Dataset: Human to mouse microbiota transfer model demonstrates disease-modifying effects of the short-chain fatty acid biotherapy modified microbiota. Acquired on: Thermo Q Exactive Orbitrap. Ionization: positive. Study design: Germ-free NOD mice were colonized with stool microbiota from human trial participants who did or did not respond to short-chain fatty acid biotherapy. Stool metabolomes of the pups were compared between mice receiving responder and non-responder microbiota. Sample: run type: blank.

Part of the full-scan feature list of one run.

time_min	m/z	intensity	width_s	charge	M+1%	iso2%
12.64	122.0920	7.6e5	15	-	-	-
12.64	122.0708	6.7e5	8	-	-	-
12.67	122.0846	1.1e8	15	-	-	-
12.67	121.0813	2.5e6	14	-	-	-
12.67	124.0890	5.3e5	11	-	-	-
12.67	144.0664	5.0e5	17	-	-	-
12.69	128.9537	4.5e7	107	-	-	-
12.69	104.0707	1.7e6	184	-	-	-
12.69	548.8664	5.8e5	130	-	-	-
12.69	800.8130	4.9e5	106	-	-	-
12.70	351.2508	5.1e6	134	2	46	-
12.70	224.1286	2.4e6	142	-	-	-
12.70	475.3261	2.2e6	119	-	-	-
12.70	121.0876	1.2e6	14	-	-	-
12.70	252.9286	9.3e5	104	-	-	-
12.70	212.9363	7.9e5	97	-	-	-
12.70	395.2158	6.6e5	175	-	-	-
12.70	102.1278	5.1e5	104	-	-	-
12.72	274.9107	2.5e6	117	-	-	-
12.72	318.9004	1.7e6	120	-	-	-
12.72	340.8819	1.4e6	133	1	8	-
12.73	486.8684	5.3e5	119	-	-	-
12.75	402.8834	7.1e5	121	-	-	-
12.77	167.1040	1.0e6	14	-	-	-
12.77	362.2418	7.6e5	64	-	-	-
12.77	165.0884	4.7e5	14	-	-	-
12.78	380.8750	6.8e5	120	-	-	-
12.80	186.9446	8.5e5	217	-	-	-
12.81	632.8483	6.0e5	130	-	-	-
12.83	380.9008	9.9e5	114	-	-	-
12.86	202.9222	1.0e6	218	-	-	-
12.86	120.9725	6.2e5	205	-	-	-
12.86	129.9571	6.2e5	92	-	-	-
12.86	128.9445	4.9e5	42	-	-	-
12.92	269.1287	7.6e5	110	-	-	-
12.92	161.1077	6.4e5	67	-	-	-
12.92	305.2289	5.5e5	21	-	-	-
12.92	88.0757	5.5e5	27	-	-	-
13.03	208.1814	2.6e6	100	-	-	-
13.03	174.0856	4.9e5	21	-	-	-
13.05	144.0811	1.9e6	79	-	-	-
13.05	476.3295	6.2e5	102	1	21	-
13.06	192.1089	4.1e6	20	-	-	-
13.16	97.9914	1.1e6	22	-	-	-
13.19	162.9295	1.2e6	217	-	-	-
13.25	172.0675	4.9e6	21	-	-	-
13.26	137.9842	5.6e5	236	-	-	-
13.28	290.2097	1.2e6	21	-	-	-
13.63	217.0688	6.1e5	15	1	13	-
13.64	96.9574	5.5e5	241	-	-	-
13.80	320.1721	4.5e5	87	-	-	-
13.97	290.2096	1.2e6	18	-	-	-
14.00	130.0978	4.0e6	85	-	-	-
14.14	258.1091	5.5e5	121	-	-	-
14.19	288.1769	4.9e5	18	-	-	-
14.27	268.8936	8.0e5	191	-	-	-
14.27	226.9370	4.9e5	175	-	-	-
14.38	292.9088	4.9e5	162	-	-	-
14.53	107.0656	8.2e5	16	-	-	-
14.54	125.0762	8.8e6	17	-	-	-
14.56	97.9914	2.4e6	77	-	-	-
14.56	146.0815	1.7e6	457	-	-	-
14.56	132.0770	5.2e5	17	-	-	-
14.57	156.0771	5.6e5	42	-	-	-
14.59	118.0794	1.1e6	20	-	-	-
14.59	164.0850	4.4e5	18	-	-	-
14.61	165.0885	1.5e7	21	-	-	-
14.61	164.0917	5.9e5	26	-	-	-
14.80	94.0622	1.1e7	15	-	-	-
14.88	154.0747	8.5e6	15	-	-	-
14.92	97.9914	2.4e6	21	-	-	-
14.94	303.0684	8.2e5	36	-	-	-
15.04	176.0697	6.4e5	14	-	-	-
15.04	224.1145	4.7e5	81	-	-	-
15.05	136.0640	1.4e7	15	-	-	-
15.05	153.0843	2.5e6	16	-	-	-
15.05	285.1237	1.4e6	165	-	-	-
15.05	153.0906	1.2e6	13	-	-	-
15.05	135.0606	1.1e6	14	-	-	-
15.05	89.0549	6.6e5	17	-	-	-
15.05	156.1499	5.7e5	418	-	-	-
15.07	154.0876	4.2e7	14	1	0	1
15.07	97.9914	2.5e6	18	1	4	-
15.08	152.0810	5.4e5	15	-	-	-
15.12	162.0765	8.2e5	269	-	-	-
15.24	139.0555	2.2e6	14	-	-	-
15.40	199.1196	7.1e5	92	1	10	-
15.42	139.0685	3.3e6	14	-	-	-
15.42	97.9915	2.7e6	133	-	-	-
15.42	130.1593	2.3e6	66	1	12	-
15.42	122.0814	2.0e6	16	-	-	-
15.42	161.0506	4.5e5	14	-	-	-
15.59	144.9278	2.4e6	87	-	-	-
15.64	255.1343	1.7e6	582	-	-	-
15.67	267.1132	1.3e6	147	-	-	-
15.75	94.9297	7.5e5	14	-	-	-
15.77	204.0984	1.0e6	114	-	-	-
15.97	110.0572	1.7e6	14	-	-	-
15.97	200.8945	5.0e5	132	-	-	-
16.04	288.0936	6.3e6	118	1	14	8
